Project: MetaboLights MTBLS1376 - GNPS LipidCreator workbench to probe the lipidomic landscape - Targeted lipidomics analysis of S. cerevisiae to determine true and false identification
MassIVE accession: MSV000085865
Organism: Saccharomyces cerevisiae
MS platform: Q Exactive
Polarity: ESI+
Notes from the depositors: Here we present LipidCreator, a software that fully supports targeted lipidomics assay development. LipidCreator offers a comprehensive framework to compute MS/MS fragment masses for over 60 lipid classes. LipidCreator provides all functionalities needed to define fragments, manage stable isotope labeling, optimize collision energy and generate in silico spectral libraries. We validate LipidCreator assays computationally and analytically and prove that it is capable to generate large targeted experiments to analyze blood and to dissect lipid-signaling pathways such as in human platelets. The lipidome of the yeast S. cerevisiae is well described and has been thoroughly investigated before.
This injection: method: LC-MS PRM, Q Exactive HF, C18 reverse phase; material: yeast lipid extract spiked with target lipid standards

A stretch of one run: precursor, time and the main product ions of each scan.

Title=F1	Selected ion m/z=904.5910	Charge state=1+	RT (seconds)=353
(103.9654, 3%)
(159.9245, 3%)
(211.9582, 53%)
(211.9712, 34%)
(220.1448, 3%)
(255.9241, 3%)
(414.8028, 37%)
(442.9475, 3%)
(492.0321, 4%)
(498.6718, 3%)
(512.7798, 100%)
(514.5686, 4%)
(786.5377, 3%)
(849.8239, 3%)
(899.2131, 3%)

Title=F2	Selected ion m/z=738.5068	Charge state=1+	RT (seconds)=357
(62.9716, 5%)
(107.0928, 4%)
(139.8379, 4%)
(149.1454, 4%)
(184.0738, 5%)
(211.9325, 7%)
(211.9633, 100%)
(211.9742, 22%)
(222.2549, 4%)
(398.9081, 5%)
(529.4598, 4%)
(544.6804, 4%)
(553.6328, 4%)
(556.7335, 4%)
(600.9246, 4%)

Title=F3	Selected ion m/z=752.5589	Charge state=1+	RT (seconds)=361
(58.0123, 5%)
(124.0731, 5%)
(125.8292, 5%)
(184.0733, 7%)
(211.9265, 8%)
(211.9582, 88%)
(211.9708, 76%)
(262.9066, 100%)
(360.8838, 69%)
(422.1370, 5%)
(458.7661, 33%)
(510.9866, 6%)
(517.5327, 5%)
(556.7430, 9%)
(582.6182, 5%)
(594.3116, 6%)

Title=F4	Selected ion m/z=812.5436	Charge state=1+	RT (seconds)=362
(62.9071, 5%)
(82.9031, 4%)
(108.0720, 4%)
(165.1732, 5%)
(166.0661, 4%)
(168.1829, 5%)
(211.9307, 19%)
(211.9612, 100%)
(211.9735, 31%)
(224.9635, 4%)
(378.1307, 5%)
(395.4688, 4%)
(478.1092, 4%)
(518.7897, 16%)

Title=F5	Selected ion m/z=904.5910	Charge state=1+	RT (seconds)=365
(76.9241, 5%)
(76.9424, 4%)
(76.9509, 4%)
(182.9047, 3%)
(184.0737, 7%)
(188.0345, 4%)
(320.3958, 4%)
(414.8026, 39%)
(512.7797, 100%)
(558.2649, 5%)
(712.6234, 7%)
(712.6901, 5%)
(732.4004, 4%)
(900.7397, 5%)

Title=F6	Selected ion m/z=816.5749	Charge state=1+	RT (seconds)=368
(60.0731, 3%)
(62.8966, 5%)
(62.9090, 4%)
(70.0196, 3%)
(80.0065, 4%)
(184.0735, 4%)
(211.9609, 100%)
(211.9732, 13%)
(284.1195, 4%)
(399.4704, 4%)
(456.4877, 4%)
(522.7360, 14%)
(779.8144, 4%)

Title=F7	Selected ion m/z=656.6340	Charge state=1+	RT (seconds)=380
(56.9994, 4%)
(59.9997, 4%)
(211.9575, 100%)
(211.9703, 26%)
(213.0303, 4%)
(439.2825, 4%)
(459.1592, 5%)
(528.6166, 5%)
(543.3492, 5%)
(557.1955, 5%)

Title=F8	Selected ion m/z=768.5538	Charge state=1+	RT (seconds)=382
(55.9033, 5%)
(57.9456, 5%)
(63.9418, 5%)
(192.7950, 5%)
(211.9579, 100%)
(211.9707, 25%)
(225.9596, 4%)
(232.0748, 4%)
(258.2739, 5%)
(315.3118, 4%)
(376.8491, 25%)
(394.8598, 7%)
(474.8251, 22%)
(531.9657, 4%)
(586.2593, 5%)
(669.3451, 5%)
(701.9802, 4%)
(716.5098, 4%)
(723.6974, 5%)

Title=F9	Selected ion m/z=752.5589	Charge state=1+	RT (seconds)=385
(59.0498, 6%)
(91.0909, 4%)
(117.0912, 14%)
(175.1330, 6%)
(200.9112, 4%)
(211.9640, 100%)
(262.9068, 74%)
(305.0061, 4%)
(360.8842, 59%)
(394.2438, 4%)
(458.7669, 28%)
(556.7431, 22%)

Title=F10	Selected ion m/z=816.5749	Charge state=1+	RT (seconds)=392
(211.9532, 41%)
(211.9664, 100%)
(373.9171, 5%)
(522.7345, 11%)
(624.6049, 6%)

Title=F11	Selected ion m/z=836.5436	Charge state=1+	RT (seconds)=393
(71.0802, 4%)
(150.0388, 4%)
(211.9526, 13%)
(211.9649, 100%)
(423.0884, 3%)
(472.4746, 4%)
(473.8723, 4%)
(484.6635, 3%)
(494.0827, 3%)
(514.5363, 3%)
(568.4821, 3%)

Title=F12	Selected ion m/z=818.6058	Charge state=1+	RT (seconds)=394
(58.0128, 5%)
(66.9933, 4%)
(100.9872, 4%)
(211.9533, 36%)
(211.9659, 100%)
(218.8457, 5%)
(503.1072, 4%)
(506.7944, 8%)
(524.7347, 7%)
(524.8058, 92%)
(595.3493, 5%)
(726.1929, 5%)

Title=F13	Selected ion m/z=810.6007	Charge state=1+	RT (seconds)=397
(85.0378, 3%)
(111.9283, 4%)
(114.8982, 3%)
(120.1474, 4%)
(135.8813, 3%)
(156.9607, 4%)
(184.0733, 13%)
(207.9891, 3%)
(211.9632, 100%)
(330.0869, 4%)
(367.8692, 4%)
(516.7744, 12%)
(560.7341, 3%)
(611.9657, 4%)
(621.7992, 3%)
(792.1887, 4%)

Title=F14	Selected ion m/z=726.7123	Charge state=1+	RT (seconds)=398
(70.0754, 6%)
(161.0685, 5%)
(465.3937, 25%)
(466.3975, 100%)
(516.3983, 7%)
(626.4790, 7%)
(713.1395, 12%)

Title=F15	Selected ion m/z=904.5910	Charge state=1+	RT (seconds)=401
(99.9096, 4%)
(110.9796, 4%)
(136.1387, 4%)
(168.8171, 4%)
(184.0730, 9%)
(211.9579, 88%)
(211.9708, 27%)
(326.3362, 4%)
(414.8032, 34%)
(512.7805, 100%)
(536.7207, 4%)
(650.6956, 4%)
(858.6624, 5%)

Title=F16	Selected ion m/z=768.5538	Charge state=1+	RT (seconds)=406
(120.8990, 3%)
(211.9632, 100%)
(376.8488, 17%)
(474.8263, 15%)
(585.4424, 4%)
(670.4702, 5%)

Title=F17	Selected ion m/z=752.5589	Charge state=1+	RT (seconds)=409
(58.0784, 4%)
(61.0055, 3%)
(84.0140, 3%)
(140.1656, 4%)
(211.9627, 100%)
(262.9072, 72%)
(336.8561, 3%)
(355.2080, 3%)
(360.8835, 52%)
(451.4567, 4%)
(458.7676, 27%)
(458.8482, 4%)
(530.4076, 3%)
(556.7444, 26%)

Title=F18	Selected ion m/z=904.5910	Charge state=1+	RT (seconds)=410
(112.1210, 4%)
(179.8723, 4%)
(179.9828, 5%)
(184.0731, 37%)
(210.9988, 4%)
(225.8984, 5%)
(414.8025, 36%)
(436.7064, 6%)
(512.7797, 100%)
(656.5846, 6%)
(712.6096, 10%)
(712.6721, 5%)
(813.0021, 5%)

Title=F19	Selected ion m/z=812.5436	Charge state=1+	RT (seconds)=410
(67.9940, 6%)
(87.8623, 6%)
(170.0578, 14%)
(184.0735, 25%)
(211.9561, 100%)
(211.9690, 62%)
(227.0853, 5%)
(425.1048, 6%)
(518.7885, 33%)

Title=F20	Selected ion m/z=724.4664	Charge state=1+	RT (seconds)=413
(57.0303, 8%)
(62.0445, 6%)
(153.0211, 6%)
(202.0499, 6%)
(211.9567, 100%)
(211.9697, 81%)
(319.3786, 6%)

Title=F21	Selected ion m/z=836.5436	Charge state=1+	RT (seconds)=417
(61.0157, 4%)
(84.9245, 4%)
(94.0886, 4%)
(101.0505, 3%)
(184.0728, 5%)
(194.0427, 4%)
(209.7997, 4%)
(211.9525, 23%)
(211.9651, 100%)
(214.0492, 4%)
(291.2065, 4%)
(549.7211, 4%)
(619.0647, 5%)
(765.2061, 5%)

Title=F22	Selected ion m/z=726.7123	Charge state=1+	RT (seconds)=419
(58.0244, 4%)
(62.9056, 3%)
(67.0746, 4%)
(68.0301, 4%)
(113.9042, 4%)
(150.9787, 4%)
(169.1002, 4%)
(176.7966, 4%)
(211.9522, 14%)
(211.9645, 100%)
(261.8356, 4%)
(397.4045, 4%)
(431.4263, 4%)
(439.0365, 4%)
(466.3969, 17%)
(573.1036, 4%)
(655.8244, 4%)

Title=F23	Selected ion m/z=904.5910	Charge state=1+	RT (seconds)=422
(62.9047, 5%)
(134.1547, 5%)
(136.8277, 5%)
(184.0735, 17%)
(318.7760, 4%)
(414.8019, 32%)
(512.7790, 100%)
(712.7383, 7%)
(712.8001, 9%)

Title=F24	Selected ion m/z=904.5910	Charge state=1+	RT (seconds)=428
(68.0648, 4%)
(112.0452, 4%)
(163.2064, 4%)
(167.1696, 5%)
(177.0379, 4%)
(184.0735, 21%)
(217.9895, 4%)
(414.8030, 32%)
(512.7798, 100%)
(712.8561, 13%)

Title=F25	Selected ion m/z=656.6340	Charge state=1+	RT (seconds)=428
(57.9138, 5%)
(68.0433, 7%)
(72.0163, 5%)
(91.8700, 5%)
(94.8764, 6%)
(112.9885, 5%)
(118.0872, 5%)
(148.8347, 5%)
(211.9543, 60%)
(211.9670, 100%)
(268.9413, 5%)
(329.1495, 7%)
(362.8892, 9%)
(380.8552, 7%)
(558.7455, 13%)

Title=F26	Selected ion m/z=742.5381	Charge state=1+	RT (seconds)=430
(88.0795, 5%)
(226.1486, 7%)
(228.8930, 6%)
(233.8503, 6%)
(289.7001, 7%)
(465.3943, 100%)
(528.7762, 23%)
(546.7878, 53%)
(578.9111, 7%)
(712.4715, 11%)
(712.5288, 6%)

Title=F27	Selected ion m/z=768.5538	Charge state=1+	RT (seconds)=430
(80.9770, 3%)
(211.9612, 100%)
(346.8550, 3%)
(376.8477, 24%)
(474.8237, 14%)
(491.4084, 14%)
(550.4507, 4%)
(585.4500, 15%)
(709.4363, 7%)

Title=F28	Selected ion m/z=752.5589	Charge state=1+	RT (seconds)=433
(84.9589, 3%)
(211.9610, 100%)
(262.9070, 74%)
(263.7827, 3%)
(282.3196, 4%)
(321.9207, 3%)
(342.2978, 3%)
(360.8839, 57%)
(389.7507, 3%)
(393.3745, 3%)
(418.9929, 3%)
(458.7658, 41%)
(556.7444, 37%)

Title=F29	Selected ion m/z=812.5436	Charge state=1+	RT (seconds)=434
(57.9782, 4%)
(71.0629, 4%)
(73.9092, 4%)
(97.9207, 3%)
(150.8931, 5%)
(184.0731, 25%)
(211.9603, 100%)
(356.3683, 4%)
(510.7459, 4%)
(517.6970, 3%)
(518.7891, 25%)
(671.1707, 4%)
(697.6204, 4%)
(713.3492, 4%)

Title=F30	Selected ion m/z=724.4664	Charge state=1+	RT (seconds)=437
(149.0312, 4%)
(183.0800, 4%)
(184.0734, 100%)
(211.9541, 55%)
(211.9670, 72%)
(214.9740, 4%)
(260.9187, 4%)
(418.1251, 4%)
(464.4445, 6%)
(494.2911, 5%)
(665.1663, 5%)
(679.5082, 5%)

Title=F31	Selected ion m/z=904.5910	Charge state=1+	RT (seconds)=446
(64.9028, 5%)
(82.0670, 5%)
(129.1168, 6%)
(184.0733, 38%)
(211.9132, 6%)
(414.8029, 47%)
(416.3701, 6%)
(498.5009, 7%)
(512.7798, 100%)
(535.3201, 6%)
(549.2084, 7%)
(624.7259, 7%)
(708.6378, 7%)
(712.7364, 11%)
(712.8065, 19%)

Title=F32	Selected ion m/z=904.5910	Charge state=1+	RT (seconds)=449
(70.9960, 5%)
(71.0249, 4%)
(78.9602, 5%)
(79.0206, 4%)
(146.0052, 4%)
(184.0735, 40%)
(188.9474, 4%)
(211.9570, 100%)
(211.9695, 19%)
(231.2933, 4%)
(414.8024, 35%)
(512.7795, 81%)
(532.9431, 5%)
(629.2556, 4%)
(779.5568, 4%)

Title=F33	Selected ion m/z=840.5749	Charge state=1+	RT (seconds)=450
(184.0733, 14%)
(210.0790, 4%)
(211.9527, 25%)
(211.9653, 100%)
(251.0786, 4%)
(275.0600, 4%)
(431.1240, 4%)
(528.7776, 5%)
(546.7888, 31%)
(606.4893, 4%)
(644.7609, 6%)
(701.7348, 5%)

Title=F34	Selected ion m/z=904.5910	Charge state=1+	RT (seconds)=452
(76.0904, 5%)
(84.1014, 6%)
(139.1273, 5%)
(184.0733, 57%)
(230.1323, 5%)
(414.8021, 36%)
(512.7792, 100%)
(712.8380, 15%)
(712.9031, 9%)
(790.2836, 6%)

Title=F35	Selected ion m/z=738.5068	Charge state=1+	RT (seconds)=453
(57.9464, 4%)
(74.0646, 4%)
(74.0827, 4%)
(74.0854, 3%)
(84.9348, 4%)
(135.0391, 4%)
(184.0733, 16%)
(211.9620, 100%)
(309.8345, 4%)
(320.6771, 4%)
(328.9760, 4%)
(472.2977, 4%)
(612.2205, 3%)
(708.2533, 4%)

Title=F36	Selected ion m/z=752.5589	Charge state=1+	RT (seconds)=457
(112.9987, 3%)
(140.1014, 4%)
(184.0733, 7%)
(211.9613, 100%)
(241.1433, 3%)
(262.9068, 94%)
(267.3269, 3%)
(360.8835, 52%)
(458.7667, 36%)
(538.7337, 4%)
(556.7432, 32%)
(593.7828, 4%)
(710.5881, 4%)

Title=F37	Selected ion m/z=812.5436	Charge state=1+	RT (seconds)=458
(66.8937, 3%)
(71.0680, 4%)
(94.8861, 3%)
(184.0736, 25%)
(211.9605, 100%)
(225.8693, 4%)
(356.2549, 3%)
(390.7282, 3%)
(518.7881, 15%)

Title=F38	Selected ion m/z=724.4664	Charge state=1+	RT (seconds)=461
(71.0439, 3%)
(184.0732, 44%)
(211.9607, 77%)
(264.2686, 100%)
(282.2789, 4%)
(434.4361, 4%)
(446.4360, 34%)
(464.4463, 62%)
(626.4991, 75%)
(679.5110, 3%)
(706.4578, 3%)

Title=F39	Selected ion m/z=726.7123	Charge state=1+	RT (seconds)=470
(464.4459, 13%)
(465.4503, 4%)
(466.4521, 17%)
(482.4565, 6%)
(484.4639, 6%)
(626.4986, 54%)
(628.4467, 3%)
(628.5053, 100%)
(646.5148, 8%)
(713.1470, 7%)

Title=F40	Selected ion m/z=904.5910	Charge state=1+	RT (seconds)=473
(78.0466, 4%)
(119.0855, 10%)
(180.9400, 5%)
(184.0732, 21%)
(197.7656, 4%)
(211.9014, 6%)
(211.9113, 16%)
(211.9254, 100%)
(211.9378, 16%)
(211.9485, 21%)
(211.9575, 25%)
(211.9665, 24%)
(211.9752, 14%)
(211.9851, 6%)
(212.0068, 5%)
(341.3035, 7%)
